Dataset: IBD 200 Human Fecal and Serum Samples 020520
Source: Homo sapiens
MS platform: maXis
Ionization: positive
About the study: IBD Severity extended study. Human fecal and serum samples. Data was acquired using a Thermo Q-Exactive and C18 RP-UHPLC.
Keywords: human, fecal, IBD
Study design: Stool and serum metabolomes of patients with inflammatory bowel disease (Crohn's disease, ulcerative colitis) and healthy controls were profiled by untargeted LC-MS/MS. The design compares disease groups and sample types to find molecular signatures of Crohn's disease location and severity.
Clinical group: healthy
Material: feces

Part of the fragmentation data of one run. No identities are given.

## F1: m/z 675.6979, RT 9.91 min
strong (>30%): 338.3416
medium (5-30%): 97.1004 111.1159 149.1328 303.3053 304.3078 321.3137 322.3160 339.3445
weak (<5%): 83.0859 95.0860 111.0796 114.0903 121.1019 128.1069 142.1213 156.1397 170.1529 177.1651 184.1709 193.0830 198.1857 212.1997 226.2136 240.2325 268.2596 336.9238 340.3482

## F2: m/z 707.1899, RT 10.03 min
strong (>30%): 123.0409 200.9522 205.0868 237.1087 311.1488 336.9300 365.1933
medium (5-30%): 197.0795 209.0820 219.1434 225.0649 226.9487 233.1515 251.1225 293.1421 653.3002 703.4211 704.5815 705.4775

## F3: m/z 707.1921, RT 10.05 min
strong (>30%): 123.0421 181.0818 193.0832 200.9501 223.0912 226.9530
medium (5-30%): 158.9623 195.0976 209.0763 301.2109 336.9332 365.1573 371.9516 409.2278

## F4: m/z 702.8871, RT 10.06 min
strong (>30%): 211.0926 216.9205 218.9191 226.9487 239.1289 285.1339 293.1309 307.1504 362.9206 363.1392 367.1819 371.0996 429.0959 430.8380 430.9157 431.3862 569.2880 699.3247 699.5618 700.5345 700.6383 701.3448 701.3817

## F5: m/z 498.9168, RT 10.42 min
strong (>30%): 158.9637 226.9512
medium (5-30%): 83.0605 90.9764 123.0389 124.0473 125.0209 137.0554 177.0878 179.0686 179.1040 181.0811 184.8852 193.0800 195.0978 197.0757 207.1091 209.0764 237.1096 251.0893 252.8776 253.1103 265.1092 271.1175 283.1169 311.1386 425.2157 497.2358

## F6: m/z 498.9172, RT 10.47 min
strong (>30%): 158.9641 226.9519
medium (5-30%): 90.9776 123.0413 137.0561 164.0779 165.0546 165.0878 181.0832 193.0810 194.0891 195.0984 197.0797 207.1003 209.0773 211.0998 216.9204 223.0929 235.1349 237.1096 251.1247 293.1351 295.1176 309.1310 309.1689 367.1669 497.2442
weak (<5%): 339.1303

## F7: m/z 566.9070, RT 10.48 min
strong (>30%): 226.9514
medium (5-30%): 90.9758 137.0556 158.9615 165.0886 181.0804 193.0815 195.0605 195.0960 216.9226 223.0915 237.1084 249.1125 251.1180 253.1040 281.1348 294.9414 295.1135 295.1484 337.1596 362.9232 381.1814 395.2070 431.1906 499.2469 531.2409 565.2581 565.3468

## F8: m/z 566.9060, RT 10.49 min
strong (>30%): 226.9514
medium (5-30%): 90.9762 123.0446 181.0432 181.0839 211.0915 216.9206 234.0819 237.1099 251.1247 253.1181 291.1470 291.1927 293.1338 295.1515 303.0737 323.1470 362.9256 379.2069 430.9088 564.4740 565.2447 565.3000 565.3432
weak (<5%): 194.0867 195.0990 271.1154 365.1269

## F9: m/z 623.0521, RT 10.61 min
strong (>30%): 216.9209 226.9521 393.9726 477.9880 540.0046
medium (5-30%): 123.0409 158.9653 193.0797 195.1001 200.9525 209.0772 235.1293 237.1104 267.1185 289.1656 329.9576 331.9550 335.1447 351.1758 365.2001 413.9750 415.9701 455.9846 457.9761 475.9944 541.0157 558.0229 559.0224

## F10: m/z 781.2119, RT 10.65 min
strong (>30%): 200.9492 216.9231 226.9523 251.1230 323.1460 352.8954 420.8862 438.9659
medium (5-30%): 123.0397 179.1042 193.0817 197.0772 209.1172 235.1291 239.1248 253.1002 257.0818 301.1037 336.9261 337.9258 345.1314 367.1681 367.1982 389.1876 420.2126 438.2181 521.2584 779.5465

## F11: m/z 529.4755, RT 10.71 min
strong (>30%): 64.9770 90.9762 123.0409 158.9625 193.0788 197.0814 200.9498 209.0760 226.9505 283.1127 307.1860 323.1517 527.4461
medium (5-30%): 164.0770 181.0825 221.0806 223.0960 237.1107 307.1591 311.1447 363.0141 369.1910 409.2313

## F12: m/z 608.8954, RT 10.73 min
strong (>30%): 200.9521
medium (5-30%): 64.9767 90.9766 123.0420 132.9885 137.0572 158.9619 179.0684 193.0805 195.0993 205.0405 209.0839 226.9489 231.0660 235.1311 237.1065 237.1454 251.1239 279.1504 319.1517 325.1575 335.1420 336.9262 363.1334 402.8263 417.3707 459.1666 497.2961

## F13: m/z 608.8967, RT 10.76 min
strong (>30%): 200.9516
medium (5-30%): 90.9768 123.0408 158.9641 181.0823 195.0972 209.0814 211.0894 216.9217 221.1167 225.0701 226.9497 237.1087 251.1223 267.1214 269.1378 295.1541 325.1300 336.9406 349.1650 423.2748 467.2664 478.2648
weak (<5%): 97.0635 132.9862 137.0570 249.1073 605.4224

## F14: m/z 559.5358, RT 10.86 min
strong (>30%): 80.9471 90.9763 158.9637 200.9506 216.9238 226.9524
medium (5-30%): 123.0420 165.0555 177.0891 181.0818 182.0889 195.0988 197.0792 211.1003 218.9194 219.0563 223.0938 237.1082 249.1445 271.1149 279.1220 295.1129 305.1306 335.1434 499.2510 557.4354

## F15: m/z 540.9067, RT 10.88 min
strong (>30%): 200.9516
medium (5-30%): 64.9761 123.0405 137.0571 181.0814 218.9202 226.9500 237.1102 253.1088 253.1388 267.1193 282.2789 291.1550 295.1532 299.3043 336.9268 353.1815 369.1855 409.2193 538.2725 538.3371 539.2816
weak (<5%): 165.0512 197.1163 209.0804 216.9220 252.1290 381.1871

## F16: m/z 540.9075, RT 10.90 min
strong (>30%): 200.9507 539.2809
medium (5-30%): 123.0410 137.0556 197.0780 221.1174 226.9533 237.1053 239.0863 281.0997 281.2957 282.2763 293.1323 299.3090 307.1498 336.9263 341.0206 538.2647
weak (<5%): 64.9778 125.0192 181.0833 209.0844 251.1277 268.9384 349.1986 351.1765 451.2309 465.2467

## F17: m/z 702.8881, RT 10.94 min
strong (>30%): 226.9501
medium (5-30%): 90.9768 123.0398 137.0553 158.9654 181.0805 191.0264 197.0791 200.9519 209.0830 216.9211 221.1129 235.1295 237.1095 267.1186 269.1331 319.1583 362.9254 430.9048 641.5405 643.5171 699.5809 701.3642
weak (<5%): 251.0864 309.1348 349.2173 513.4651 561.4188

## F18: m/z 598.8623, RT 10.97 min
strong (>30%): 200.9528 226.9516 597.3295
medium (5-30%): 123.0416 137.0564 181.0822 193.0809 195.0960 197.0773 216.9209 237.1033 243.0255 293.1396 294.9367 295.1512 296.1512 311.1463 312.1540 326.8987 328.8940 336.9268 337.1256 337.1587 362.9266 365.1595 396.8808 596.5940 597.2621

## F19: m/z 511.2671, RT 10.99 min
strong (>30%): 90.9767 121.0645 123.0411 223.0924 256.2617 283.2617
medium (5-30%): 83.0595 107.9659 123.0780 158.9637 163.0720 165.0510 175.0337 177.0869 179.0644 179.1041 181.0843 184.8889 193.0845 195.0962 209.0808 219.0980 221.1136 237.1091 249.1067 251.1225 253.1027 509.2650

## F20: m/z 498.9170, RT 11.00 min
strong (>30%): 158.9622 226.9518
medium (5-30%): 90.9760 123.0429 195.0993 237.1088 294.9389 362.9207 497.2346
weak (<5%): 83.0579 121.0639 162.9991 164.0803 184.8903 197.0772 209.0758 211.0879 239.1227 253.1094 267.1189 295.1500 309.1651 311.1462 320.8573 351.1771 369.1891 437.1808 497.3555

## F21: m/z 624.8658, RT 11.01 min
strong (>30%): 622.0289
medium (5-30%): 226.9525 540.0064 623.0299
weak (<5%): 123.0392 195.0979 216.9214 477.9866 558.0228

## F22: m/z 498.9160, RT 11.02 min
strong (>30%): 158.9634 226.9506
medium (5-30%): 90.9765 137.0564 159.9628 179.0697 193.0835 195.0992 197.0759 227.9556 237.1080 252.8756 293.1395 497.2354 497.2671
weak (<5%): 123.0392 164.0800 223.0976 235.1300 238.1129 239.0909 253.1123 298.9701 299.1524 309.1304 311.1465 353.1545 369.1931

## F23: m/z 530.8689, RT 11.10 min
strong (>30%): 158.9632 200.9516 226.9494
medium (5-30%): 80.9488 83.0596 90.9759 123.0403 164.0796 177.0866 190.9230 197.0790 209.0757 216.9197 227.9530 237.1021 257.0325 283.1222 325.1623 443.3522 459.3785 528.4342 529.2637

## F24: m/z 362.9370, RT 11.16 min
strong (>30%): 90.9758 158.9634
medium (5-30%): 137.0578 162.9947 179.0659 225.0716 226.9520 237.1084 277.1424 295.1518 303.1213 305.2059 307.1476 361.1520 361.1864 361.2711
weak (<5%): 155.0723 209.0782 249.1163 275.1653 293.1317 305.1348

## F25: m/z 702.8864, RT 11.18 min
strong (>30%): 226.9511 362.9254 430.9140
medium (5-30%): 90.9736 123.0396 158.9605 195.0987 198.9537 200.9499 210.9886 216.9236 231.0560 235.1328 253.1415 309.1568 336.9236 337.1611 341.1583 363.1829 412.8520 431.9053 432.9193 498.9005 566.9611 699.3666 700.2700 700.6088 701.3446

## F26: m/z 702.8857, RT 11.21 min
strong (>30%): 226.9506
medium (5-30%): 123.0441 158.9615 200.9492 362.9243 430.9088 699.5855
weak (<5%): 80.9481 90.9757 151.0723 195.0980 197.0803 211.0905 215.0237 218.9113 229.0057 235.1385 239.0898 252.8777 253.1381 267.1194 323.1394 367.1713 445.2213 699.3528 699.4325 700.6343

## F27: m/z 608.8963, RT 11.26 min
strong (>30%): 200.9514
medium (5-30%): 90.9760 123.0383 137.0567 158.9607 179.0662 181.0809 193.0835 195.1005 197.0800 223.0960 226.9516 237.1077 240.1255 251.1271 252.8733 265.1060 309.1292 336.9222 367.1657 605.3841 607.3169
weak (<5%): 64.9751 249.1045 266.9900 277.1346 307.1539 325.1197

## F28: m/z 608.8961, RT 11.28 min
strong (>30%): 200.9517
medium (5-30%): 90.9762 123.0399 137.0569 158.9617 165.0890 177.0875 181.0819 216.9237 226.9465 237.1105 295.1527 311.1501 336.9251 339.1425 606.4280
weak (<5%): 123.0771 132.9895 207.1012 209.0824 270.9844 293.1277 307.1213 307.1517 307.1911 307.2247 427.2219 605.3591

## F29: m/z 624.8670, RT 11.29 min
strong (>30%): 622.0289
medium (5-30%): 216.9220 226.9514 540.0055 623.0381
weak (<5%): 90.9762 137.0566 158.9650 193.0818 200.9548 237.1059 477.9876 558.0192

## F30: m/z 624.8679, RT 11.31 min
strong (>30%): 622.0295
medium (5-30%): 216.9218 226.9502 477.9850 540.0096 623.0336
weak (<5%): 90.9766 123.0399 124.0485 158.9627 211.0956 237.1088 253.1023 351.9601 393.9691 455.9969 475.9928 558.0182

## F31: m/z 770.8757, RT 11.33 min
strong (>30%): 226.9509
medium (5-30%): 80.9488 90.9759 123.0422 132.9855 137.0588 158.9621 181.0843 184.8919 200.9504 205.0385 209.0791 216.9238 235.1379 237.1055 271.1207 298.9714 362.9261 419.2139 430.9090 498.9041 566.3325 667.6008
weak (<5%): 197.0772 230.9904 271.2168 337.1614 369.8899

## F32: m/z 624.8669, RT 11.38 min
strong (>30%): 622.0291
medium (5-30%): 216.9221 226.9525 540.0054 623.0312
weak (<5%): 90.9759 237.1088 455.9892 477.9842 558.0262

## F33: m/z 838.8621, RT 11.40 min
strong (>30%): 226.9503 362.9243 430.9119
medium (5-30%): 158.9630 203.0278 216.9245 267.1194 294.9326 354.9001 363.9196 425.2157 498.8965 634.8727
weak (<5%): 200.9615 588.8170

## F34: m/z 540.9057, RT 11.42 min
strong (>30%): 200.9521
medium (5-30%): 64.9767 80.9474 83.0603 90.9768 123.0416 132.9876 137.0563 153.0505 158.9612 181.0857 195.1023 209.0732 226.9494 237.1111 249.1098 251.1210 253.1018 256.2636 265.1085 281.3060 282.2778 283.2646 284.2786 295.1199 295.1476 311.2935 539.2823

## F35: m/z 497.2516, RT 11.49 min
strong (>30%): 90.9754 158.9635 226.9534
medium (5-30%): 121.0614 123.0418 137.0560 138.0639 163.0706 169.0448 181.0845 195.0988 205.0839 237.1104 251.0841 251.1255 253.1026 265.1011 267.1194 293.1425 295.1180 311.1459 351.1756 367.1765 367.2066 426.7919 429.1845

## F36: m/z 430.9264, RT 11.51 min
strong (>30%): 90.9761 158.9632
medium (5-30%): 226.9506
weak (<5%): 115.0760 429.3145

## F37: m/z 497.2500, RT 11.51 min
strong (>30%): 90.9758 158.9622 226.9510
medium (5-30%): 83.0615 123.0402 137.0574 138.0654 165.0876 179.0623 193.0801 195.1007 209.0799 219.0995 235.0882 235.1280 237.1105 253.1013 281.1389 295.1501 297.1429 309.1318 311.1448 337.1578 494.2415 495.2657
weak (<5%): 208.0991 397.1832 495.2260

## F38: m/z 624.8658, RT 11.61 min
strong (>30%): 622.0300
medium (5-30%): 90.9756 158.9632 216.9222 226.9501 540.0086 623.0322
weak (<5%): 193.0835 200.9519 218.9172 295.1509 393.9658 413.9688 455.9877 475.9863 558.0107

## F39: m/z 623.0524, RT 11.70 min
strong (>30%): 216.9229 226.9516 477.9937 540.0051
medium (5-30%): 90.9763 123.0412 147.0008 158.9638 195.1005 200.9496 209.0776 211.0961 218.9234 237.1125 289.9419 294.9296 353.9581 362.9327 393.9705 395.9748 413.9772 415.9708 456.0009 457.9795 475.9928 478.9944 541.0112 558.0204

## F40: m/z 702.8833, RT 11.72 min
strong (>30%): 226.9509
medium (5-30%): 90.9760 123.0407 158.9644 193.0844 197.0777 200.9515 362.9288 430.9108
weak (<5%): 121.0624 137.0546 146.9978 207.0939 221.1124 227.9547 237.1094 251.1254 279.1611 293.1479 294.9347 429.2544 437.1907 641.5743 672.3862 699.5570 699.6180 699.6751 700.6122

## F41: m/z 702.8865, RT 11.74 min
strong (>30%): 226.9508
medium (5-30%): 90.9750 158.9638 200.9506 211.0917 216.9185 227.9535 294.9405 362.9247 367.1740 430.9140 671.3914 701.3378
weak (<5%): 107.9700 123.0393 132.9843 153.0503 174.9523 323.1451 349.1981 629.4649 699.3813 699.5660 700.5680

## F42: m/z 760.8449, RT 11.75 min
strong (>30%): 216.9213 226.9519
medium (5-30%): 90.9762 123.0411 137.0542 158.9637 163.0697 181.0865 195.0984 197.0777 200.9493 209.0798 218.9199 237.1080 284.9071 294.9370 295.1468 297.1345 336.9235 352.9023 354.8961 362.9265 381.1883 420.8816 697.6505 757.6227 757.6669 758.3747

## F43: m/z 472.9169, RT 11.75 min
strong (>30%): 200.9522
medium (5-30%): 64.9779 90.9761 123.0422 137.0557 158.9633 179.0677 181.0465 193.0829 226.9469 237.1133 239.0850 249.1089 267.1173 268.9599 283.1637 291.1161 311.1449 336.9323 471.2090 471.3209

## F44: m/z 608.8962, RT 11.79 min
strong (>30%): 200.9525
medium (5-30%): 64.9774 90.9778 123.0418 179.0692 179.1047 193.0846 195.0975 211.0955 226.9542 237.1115 307.1456 336.9244 607.3057
weak (<5%): 111.0035 137.0572 158.9659 177.0881 181.0829 189.0482 216.9291 218.9211 251.0881 283.2602 295.1520 311.1487 421.2204 433.3230

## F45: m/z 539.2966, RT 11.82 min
strong (>30%): 200.9520
medium (5-30%): 64.9779 83.0579 95.0474 123.0423 137.0559 158.9597 177.0906 179.0709 181.0849 197.0804 205.0816 211.0918 226.9529 235.1288 237.1094 239.0887 249.1064 251.1228 253.1423 256.2594 263.0857 267.1160 277.1397 295.1557 323.1159 336.9305 537.2535

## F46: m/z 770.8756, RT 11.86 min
strong (>30%): 226.9526 362.9248 430.9172
medium (5-30%): 90.9763 123.0418 146.9090 158.9631 179.0677 189.0538 197.0770 200.9498 207.0999 221.1126 243.0255 243.9401 294.9379 297.1269 336.9303 351.2168 352.8934 353.1611 383.1819 431.9177 498.2331 498.9080 529.4155 566.8837
weak (<5%): 159.0398

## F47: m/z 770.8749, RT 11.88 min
strong (>30%): 226.9510 430.9081
medium (5-30%): 103.0143 123.0415 158.9641 200.9571 216.9256 228.9574 294.9374 336.9359 362.9237 467.2254 767.4212
weak (<5%): 132.9843 137.0556 159.0316 193.0840 198.9541 210.0825 227.9584 277.1837 305.1214 309.1280 311.1427 498.8992 767.6947 768.4465 768.7285

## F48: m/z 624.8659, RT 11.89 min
strong (>30%): 622.0282
medium (5-30%): 123.0399 216.9221 226.9516 540.0043 623.0336
weak (<5%): 90.9767 158.9597 195.0970 200.9505 218.9189 295.1465 455.9853 477.9956 541.0118

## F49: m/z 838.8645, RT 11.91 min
strong (>30%): 226.9514 362.9251 430.9119
medium (5-30%): 121.0606 123.0421 158.9634 163.0704 169.0482 181.0848 195.1019 200.9562 211.0942 281.1039 285.1331 294.9385 295.1535 323.1524 336.9391 345.2794 363.9280 364.9180 387.2870 425.2159 498.8984 566.8862 705.2927 835.6170

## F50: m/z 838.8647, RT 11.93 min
strong (>30%): 226.9509 362.9255 430.9134
medium (5-30%): 123.0413 137.0575 158.9650 179.1052 196.1050 221.1125 223.0898 294.9336 352.8954 365.1979 405.2241 407.1704 425.2199 437.8742 479.2848 498.9008 566.8947
weak (<5%): 227.9518 265.1071 267.1285 309.1667 323.1407 410.2269 427.2037 446.9059

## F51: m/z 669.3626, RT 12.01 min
strong (>30%): 158.9636 200.9521 226.9499
medium (5-30%): 90.9750 123.0392 132.9877 137.0550 139.0363 179.0683 193.0853 209.0813 211.0988 216.9208 223.0941 230.9812 237.1044 261.2156 263.1303 277.1404 278.1422 336.9254 351.1814 367.1723 379.1728 394.9024 407.2002 409.2075 667.3210
